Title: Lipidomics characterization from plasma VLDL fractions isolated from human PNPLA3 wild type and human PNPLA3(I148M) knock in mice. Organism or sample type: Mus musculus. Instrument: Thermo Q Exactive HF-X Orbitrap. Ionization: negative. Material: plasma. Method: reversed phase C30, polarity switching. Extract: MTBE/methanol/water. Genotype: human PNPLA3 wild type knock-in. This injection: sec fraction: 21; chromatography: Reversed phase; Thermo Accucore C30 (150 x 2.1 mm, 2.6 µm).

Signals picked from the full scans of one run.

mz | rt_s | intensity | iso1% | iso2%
668.8421 | 418 | 1.0e5 | - | -
359.1080 | 418 | 7.0e4 | - | -
229.0504 | 418 | 6.9e4 | - | -
556.8711 | 419 | 1.0e5 | - | -
743.5957 | 419 | 9.1e4 | - | -
201.0988 | 419 | 7.5e4 | - | -
249.9639 | 420 | 9.2e4 | - | -
506.8720 | 420 | 9.1e4 | - | -
243.0605 | 420 | 8.1e4 | - | -
589.9038 | 420 | 6.7e4 | - | -
399.9599 | 420 | 5.8e4 | - | -
514.8940 | 421 | 8.2e4 | - | -
415.9253 | 421 | 6.3e4 | - | -
248.7300 | 422 | 1.1e5 | - | -
346.9973 | 422 | 7.6e4 | - | -
619.8701 | 422 | 6.8e4 | - | -
532.9318 | 422 | 6.7e4 | - | -
466.9450 | 423 | 1.3e5 | - | -
573.8912 | 423 | 5.6e4 | - | -
301.5245 | 423 | 5.2e4 | - | -
508.8690 | 423 | 5.1e4 | - | -
514.9215 | 424 | 1.1e5 | - | -
267.0678 | 425 | 7.8e4 | - | -
692.7817 | 425 | 7.0e4 | - | -
715.6143 | 425 | 6.1e4 | - | -
838.9494 | 425 | 5.5e4 | - | -
540.8576 | 426 | 1.5e5 | - | -
644.8052 | 426 | 8.4e4 | - | -
763.6056 | 426 | 8.2e4 | - | -
330.1119 | 426 | 6.9e4 | - | -
600.9197 | 426 | 6.1e4 | - | -
244.1140 | 427 | 6.7e4 | - | -
554.8739 | 428 | 2.0e5 | - | -
249.0099 | 428 | 1.5e5 | - | -
224.9311 | 428 | 1.3e5 | - | -
602.8539 | 428 | 1.1e5 | - | -
249.9635 | 428 | 6.2e4 | - | -
744.5984 | 428 | 6.2e4 | - | -
227.0280 | 428 | 5.6e4 | - | -
623.8651 | 429 | 8.5e4 | - | -
660.8177 | 430 | 6.3e4 | - | -
538.9264 | 431 | 2.0e5 | - | -
470.9132 | 431 | 5.8e4 | - | -
253.1449 | 432 | 6.9e4 | - | -
602.9157 | 432 | 6.2e4 | - | -
626.8561 | 432 | 5.7e4 | - | -
793.6302 | 433 | 1.3e5 | 45 | -
576.8826 | 433 | 1.1e5 | - | -
688.7872 | 433 | 1.1e5 | - | -
372.1139 | 433 | 8.8e4 | - | -
522.9103 | 433 | 8.3e4 | - | -
508.8932 | 434 | 1.1e5 | - | -
553.8801 | 434 | 5.8e4 | - | -
210.8838 | 434 | 1.0e5 | - | -
632.8832 | 434 | 9.9e4 | - | -
353.9549 | 434 | 8.3e4 | - | -
301.5243 | 434 | 6.7e4 | - | -
688.9580 | 434 | 6.7e4 | - | -
376.0677 | 434 | 6.6e4 | - | -
424.8892 | 434 | 5.8e4 | - | -
552.9425 | 435 | 1.6e5 | - | -
325.1844 | 435 | 1.1e5 | - | -
494.8527 | 435 | 9.3e4 | - | -
727.6499 | 435 | 8.9e4 | - | -
384.9483 | 435 | 7.3e4 | - | -
584.8412 | 435 | 7.1e4 | - | -
508.8698 | 435 | 6.1e4 | - | -
610.8427 | 436 | 1.5e5 | - | -
452.9233 | 436 | 1.1e5 | - | -
249.9638 | 436 | 9.8e4 | - | -
554.9390 | 436 | 9.3e4 | - | -
600.9191 | 436 | 8.2e4 | - | -
343.1239 | 436 | 6.3e4 | - | -
652.8289 | 437 | 1.9e5 | - | -
249.0095 | 437 | 1.9e5 | - | -
248.8281 | 437 | 1.1e5 | - | -
472.9115 | 437 | 9.4e4 | - | -
256.9554 | 437 | 7.6e4 | - | -
505.9036 | 437 | 7.0e4 | - | -
230.0415 | 437 | 6.4e4 | - | -
372.1275 | 437 | 5.7e4 | - | -
616.8704 | 438 | 1.2e5 | - | -
519.9194 | 438 | 6.8e4 | - | -
574.8190 | 439 | 6.2e4 | - | -
655.8299 | 439 | 5.7e4 | - | -
656.8228 | 440 | 2.2e5 | - | -
472.9361 | 440 | 1.2e5 | - | -
514.8938 | 440 | 1.2e5 | - | -
346.9972 | 440 | 7.5e4 | - | -
642.8072 | 441 | 1.3e5 | - | -
736.5862 | 441 | 8.5e4 | - | -
737.5812 | 441 | 7.4e4 | - | -
219.0984 | 442 | 7.7e4 | - | -
612.8405 | 442 | 6.5e4 | - | -
248.9364 | 442 | 1.8e5 | - | -
640.8103 | 442 | 1.6e5 | - | -
585.9099 | 442 | 6.9e4 | - | -
619.8704 | 442 | 6.7e4 | - | -
762.6025 | 443 | 1.2e5 | 52 | -
248.7298 | 443 | 1.1e5 | - | -
548.9484 | 443 | 8.6e4 | - | -
794.6322 | 443 | 7.7e4 | - | -
573.8913 | 443 | 6.6e4 | - | -
735.5827 | 444 | 1.8e5 | - | -
609.8499 | 444 | 7.4e4 | - | -
460.8919 | 444 | 7.4e4 | - | -
607.8525 | 444 | 7.4e4 | - | -
572.8224 | 444 | 7.3e4 | - | -
362.9413 | 444 | 6.1e4 | - | -
210.8834 | 445 | 1.8e5 | - | -
638.8129 | 445 | 1.2e5 | - | -
424.8886 | 445 | 7.2e4 | - | -
538.8611 | 446 | 2.1e5 | - | -
536.8641 | 446 | 1.6e5 | - | -
626.8567 | 446 | 5.3e4 | - | -
317.0966 | 447 | 6.1e4 | - | -
249.2140 | 448 | 7.2e4 | - | -
231.0482 | 448 | 5.5e4 | - | -
249.0142 | 449 | 8.0e4 | - | -
227.0280 | 449 | 5.5e4 | - | -
224.9324 | 449 | 1.3e5 | - | -
666.8453 | 449 | 8.0e4 | - | -
530.9348 | 449 | 5.1e4 | - | -
584.8409 | 450 | 7.8e4 | - | -
472.9118 | 450 | 5.5e4 | - | -
236.9297 | 451 | 1.0e5 | - | -
636.8778 | 451 | 8.2e4 | - | -
838.9490 | 451 | 8.0e4 | - | -
548.8828 | 451 | 7.8e4 | - | -
644.8046 | 451 | 7.0e4 | - | -
334.0266 | 451 | 5.6e4 | - | -
590.8980 | 452 | 1.0e5 | - | -
692.7813 | 452 | 5.7e4 | - | -
504.8773 | 453 | 5.5e4 | - | -
737.5814 | 453 | 5.1e4 | - | -
598.9225 | 454 | 9.7e4 | - | -
690.7840 | 454 | 9.7e4 | - | -
494.8529 | 454 | 7.7e4 | - | -
294.9540 | 455 | 7.1e4 | - | -
353.9550 | 457 | 1.0e5 | - | -
355.0874 | 457 | 6.1e4 | - | -
748.6212 | 457 | 5.5e4 | - | -
242.1765 | 457 | 9.2e4 | - | -
245.9889 | 457 | 5.1e4 | - | -
249.1197 | 458 | 1.0e5 | - | -
250.9804 | 458 | 7.6e4 | - | -
267.0678 | 458 | 7.4e4 | - | -
715.6144 | 458 | 7.0e4 | - | -
727.6501 | 459 | 6.1e4 | - | -
744.6001 | 460 | 6.1e4 | - | -
688.9578 | 460 | 5.9e4 | - | -
210.8838 | 461 | 1.3e5 | - | -
299.0978 | 461 | 8.5e4 | - | -
556.8715 | 462 | 5.8e4 | - | -
343.1242 | 464 | 7.8e4 | - | -
331.9729 | 464 | 1.7e5 | - | -
224.9293 | 464 | 1.3e5 | - | -
353.9548 | 464 | 9.0e4 | - | -
359.1081 | 465 | 1.0e5 | - | -
690.7841 | 465 | 8.7e4 | - | -
219.0983 | 466 | 7.5e4 | - | -
554.9386 | 467 | 6.7e4 | - | -
544.8464 | 467 | 6.2e4 | - | -
460.8921 | 468 | 6.0e4 | - | -
670.8385 | 469 | 5.2e4 | - | -
301.5266 | 470 | 7.0e4 | - | -
224.9285 | 471 | 1.3e5 | - | -
227.0280 | 471 | 6.0e4 | - | -
650.8323 | 471 | 5.4e4 | - | -
325.1844 | 472 | 6.8e4 | - | -
480.9611 | 472 | 5.8e4 | - | -
245.9889 | 473 | 6.2e4 | - | -
548.9479 | 473 | 5.5e4 | - | -
256.9554 | 474 | 6.6e4 | - | -
688.9584 | 474 | 5.0e4 | - | -
576.8825 | 475 | 8.4e4 | - | -
294.9539 | 475 | 7.9e4 | - | -
219.0984 | 475 | 6.5e4 | - | -
253.1450 | 475 | 5.7e4 | - | -
280.0897 | 475 | 4.9e4 | - | -
212.9648 | 476 | 6.2e4 | - | -
262.9896 | 478 | 8.3e4 | - | -
556.8712 | 479 | 6.5e4 | - | -
229.0081 | 479 | 5.1e4 | - | -
249.9639 | 480 | 9.3e4 | - | -
250.9805 | 480 | 1.2e5 | - | -
249.1164 | 480 | 1.0e5 | - | -
248.9328 | 480 | 6.9e4 | - | -
236.9298 | 480 | 6.7e4 | - | -
224.9289 | 481 | 1.4e5 | - | -
237.0756 | 481 | 5.3e4 | - | -
554.9393 | 482 | 8.5e4 | - | -
249.2139 | 483 | 7.6e4 | - | -
369.1032 | 483 | 6.0e4 | - | -
248.7299 | 484 | 9.6e4 | - | -
343.1244 | 484 | 5.4e4 | - | -
346.9973 | 485 | 7.8e4 | - | -
249.9638 | 486 | 1.0e5 | - | -
311.1691 | 486 | 9.1e4 | - | -
540.9238 | 486 | 7.1e4 | - | -
362.9415 | 487 | 5.5e4 | - | -
249.0095 | 488 | 1.4e5 | - | -
236.9296 | 488 | 1.1e5 | - | -
248.9373 | 489 | 1.7e5 | - | -
642.8071 | 489 | 8.8e4 | - | -
486.9521 | 489 | 8.0e4 | - | -
506.8722 | 489 | 6.4e4 | - | -
212.9648 | 489 | 5.2e4 | - | -
256.9554 | 490 | 7.0e4 | - | -
472.9359 | 491 | 9.3e4 | - | -
838.9485 | 493 | 8.7e4 | - | -
490.8588 | 493 | 8.4e4 | - | -
249.9639 | 494 | 1.1e5 | - | -
602.8530 | 494 | 7.4e4 | - | -
736.5862 | 494 | 6.0e4 | - | -
542.8545 | 494 | 5.1e4 | - | -
688.9585 | 494 | 5.0e4 | - | -
346.9973 | 495 | 8.4e4 | - | -
353.9549 | 495 | 8.2e4 | - | -
688.7868 | 495 | 6.2e4 | - | -
242.1764 | 495 | 1.0e5 | - | -
334.0263 | 495 | 5.4e4 | - | -
247.7949 | 496 | 8.7e4 | - | -
299.0980 | 496 | 8.2e4 | - | -
262.9894 | 496 | 7.5e4 | - | -
236.9300 | 497 | 1.9e5 | - | -
415.9247 | 497 | 6.9e4 | - | -
362.9416 | 497 | 5.1e4 | - | -
588.8364 | 497 | 4.9e4 | - | -
325.1844 | 499 | 9.5e4 | - | -
231.0485 | 499 | 6.2e4 | - | -
248.8278 | 501 | 9.8e4 | - | -
243.0605 | 502 | 8.6e4 | - | -
500.9067 | 502 | 8.4e4 | - | -
554.9390 | 503 | 6.6e4 | - | -
384.9483 | 503 | 6.6e4 | - | -
773.6426 | 504 | 6.5e4 | - | -
372.1274 | 504 | 5.9e4 | - | -
362.8759 | 504 | 5.0e4 | - | -
582.8824 | 505 | 6.5e4 | - | -
229.0081 | 505 | 5.3e4 | - | -
492.8562 | 506 | 7.3e4 | - | -
508.8942 | 506 | 5.9e4 | - | -
562.8747 | 507 | 1.6e5 | - | -
314.9092 | 507 | 1.2e5 | - | -
688.9580 | 507 | 6.6e4 | - | -
230.0414 | 507 | 6.2e4 | - | -
690.7833 | 509 | 7.2e4 | - | -
522.9105 | 509 | 4.9e4 | - | -
249.1204 | 510 | 7.7e4 | - | -
376.0678 | 510 | 6.1e4 | - | -
384.9485 | 510 | 6.9e4 | - | -
668.8417 | 510 | 6.5e4 | - | -
602.8539 | 510 | 6.5e4 | - | -
743.5958 | 510 | 5.5e4 | - | -
576.8825 | 511 | 7.3e4 | - | -
294.9539 | 511 | 5.7e4 | - | -
201.0989 | 512 | 8.8e4 | - | -
249.9639 | 513 | 9.2e4 | - | -
303.9141 | 513 | 8.1e4 | - | -
244.1139 | 513 | 7.6e4 | - | -
573.8907 | 513 | 5.5e4 | - | -
248.8269 | 515 | 1.0e5 | - | -
301.5258 | 515 | 6.6e4 | - | -
304.9144 | 515 | 6.4e4 | - | -
480.9601 | 515 | 5.0e4 | - | -
346.9973 | 516 | 7.0e4 | - | -
466.9446 | 516 | 6.8e4 | - | -
490.8588 | 517 | 6.3e4 | - | -
249.2191 | 517 | 5.5e4 | - | -
256.9555 | 518 | 6.8e4 | - | -
212.9648 | 518 | 6.2e4 | - | -
353.9547 | 519 | 6.8e4 | - | -
249.1176 | 520 | 9.9e4 | - | -
230.0414 | 520 | 6.4e4 | - | -
403.0930 | 521 | 7.1e4 | - | -
249.9639 | 521 | 6.8e4 | - | -
224.9261 | 522 | 1.4e5 | - | -
838.9484 | 522 | 1.0e5 | - | -
638.8121 | 522 | 5.2e4 | - | -
227.0279 | 523 | 6.1e4 | - | -
250.9805 | 524 | 9.5e4 | - | -
249.9638 | 525 | 7.0e4 | - | -
280.0897 | 525 | 6.4e4 | - | -
514.9215 | 526 | 6.2e4 | - | -
212.8818 | 526 | 5.2e4 | - | -
248.9373 | 526 | 1.8e5 | - | -
248.7300 | 530 | 1.1e5 | - | -
208.0725 | 530 | 9.3e4 | - | -
736.5205 | 532 | 1.6e5 | 58 | -
244.1138 | 532 | 1.0e5 | - | -
353.9546 | 532 | 9.6e4 | - | -
576.8827 | 532 | 5.9e4 | - | -
472.9359 | 533 | 7.2e4 | - | -
668.8416 | 533 | 7.2e4 | - | -
602.8535 | 534 | 8.1e4 | - | -
384.9484 | 534 | 7.2e4 | - | -
245.9889 | 534 | 5.2e4 | - | -
250.1601 | 534 | 9.8e4 | - | -
230.0413 | 534 | 6.3e4 | - | -
534.9311 | 534 | 5.7e4 | - | -
249.0234 | 535 | 1.4e5 | - | -
299.0981 | 536 | 7.5e4 | - | -
458.8941 | 536 | 7.0e4 | - | -
249.0099 | 538 | 1.6e5 | - | -
224.9293 | 540 | 1.2e5 | - | -
330.1118 | 540 | 7.6e4 | - | -
229.0500 | 541 | 8.9e4 | - | -
247.7949 | 541 | 7.6e4 | - | -
343.1241 | 542 | 6.9e4 | - | -
243.0604 | 543 | 7.6e4 | - | -
920.9524 | 543 | 5.0e4 | - | -
219.0984 | 544 | 8.1e4 | - | -
229.0080 | 544 | 6.0e4 | - | -
224.9246 | 545 | 1.3e5 | - | -
267.0679 | 546 | 7.8e4 | - | -
372.9018 | 546 | 6.5e4 | - | -
236.9299 | 548 | 8.0e4 | - | -
371.9011 | 548 | 4.9e4 | - | -
248.9367 | 549 | 1.4e5 | - | -
212.9649 | 549 | 5.5e4 | - | -
244.1138 | 550 | 7.3e4 | - | -
249.0099 | 551 | 1.2e5 | - | -
249.1173 | 552 | 8.6e4 | - | -
500.9065 | 552 | 6.5e4 | - | -
726.6460 | 553 | 6.9e4 | - | -
237.0759 | 553 | 5.7e4 | - | -
325.1844 | 554 | 9.4e4 | - | -
249.9639 | 555 | 8.5e4 | - | -
362.8759 | 555 | 6.9e4 | - | -
229.0503 | 556 | 9.4e4 | - | -
311.1690 | 556 | 5.5e4 | - | -
362.9415 | 557 | 6.6e4 | - | -
201.0988 | 557 | 7.8e4 | - | -
735.5816 | 557 | 6.7e4 | - | -
330.1117 | 558 | 7.0e4 | - | -
616.8708 | 558 | 6.5e4 | - | -
230.0414 | 559 | 5.9e4 | - | -
638.8133 | 559 | 5.6e4 | - | -
367.1350 | 560 | 8.0e4 | - | -
582.9086 | 560 | 7.8e4 | - | -
359.1080 | 561 | 8.7e4 | - | -
610.8426 | 562 | 7.5e4 | - | -
346.9973 | 563 | 9.0e4 | - | -
372.1275 | 563 | 6.7e4 | - | -
399.9600 | 563 | 5.9e4 | - | -
492.8559 | 563 | 5.8e4 | - | -
267.0679 | 566 | 9.6e4 | - | -
219.0983 | 566 | 7.8e4 | - | -
280.0900 | 566 | 7.0e4 | - | -
588.8351 | 566 | 6.8e4 | - | -
384.9485 | 567 | 8.3e4 | - | -
814.6014 | 567 | 7.4e4 | - | -
224.9266 | 568 | 1.4e5 | - | -
294.9539 | 568 | 8.9e4 | - | -
253.1449 | 568 | 6.2e4 | - | -
466.9448 | 569 | 7.4e4 | - | -
756.9444 | 569 | 6.6e4 | - | -
456.8980 | 569 | 6.4e4 | - | -
207.9309 | 570 | 1.1e5 | - | -
634.8808 | 570 | 6.3e4 | - | -
248.8287 | 571 | 1.0e5 | - | -
262.9895 | 572 | 1.1e5 | - | -
230.0413 | 572 | 6.5e4 | - | -
301.5245 | 572 | 5.7e4 | - | -
590.8972 | 572 | 5.7e4 | - | -
355.0871 | 572 | 5.7e4 | - | -
250.9805 | 572 | 8.4e4 | - | -
247.7950 | 573 | 8.0e4 | - | -
256.9555 | 573 | 7.2e4 | - | -
582.8813 | 573 | 6.6e4 | - | -
208.0725 | 574 | 8.0e4 | - | -
339.9043 | 574 | 7.1e4 | - | -
372.1272 | 574 | 6.1e4 | - | -
231.0488 | 575 | 5.7e4 | - | -
362.9413 | 575 | 5.4e4 | - | -
249.0145 | 576 | 8.7e4 | - | -
838.9487 | 576 | 8.6e4 | - | -
249.9636 | 576 | 6.9e4 | - | -
229.0505 | 579 | 7.6e4 | - | -
224.9234 | 580 | 1.3e5 | - | -
314.9092 | 580 | 9.7e4 | - | -
830.6244 | 580 | 7.7e4 | - | -
458.8941 | 580 | 6.2e4 | - | -
249.1174 | 581 | 1.0e5 | - | -
472.9360 | 581 | 6.6e4 | - | -
576.8829 | 581 | 6.3e4 | - | -
726.6457 | 582 | 8.0e4 | - | -
248.9322 | 583 | 7.5e4 | - | -
278.1111 | 583 | 6.1e4 | - | -
224.9261 | 587 | 1.4e5 | - | -
446.9062 | 587 | 1.3e5 | - | -
480.9608 | 587 | 8.0e4 | - | -
514.8936 | 588 | 1.2e5 | - | -
536.8638 | 588 | 9.6e4 | - | -
362.9417 | 588 | 6.5e4 | - | -
294.9540 | 588 | 8.5e4 | - | -
249.2144 | 589 | 8.6e4 | - | -
602.8534 | 589 | 7.3e4 | - | -
230.0414 | 589 | 7.2e4 | - | -
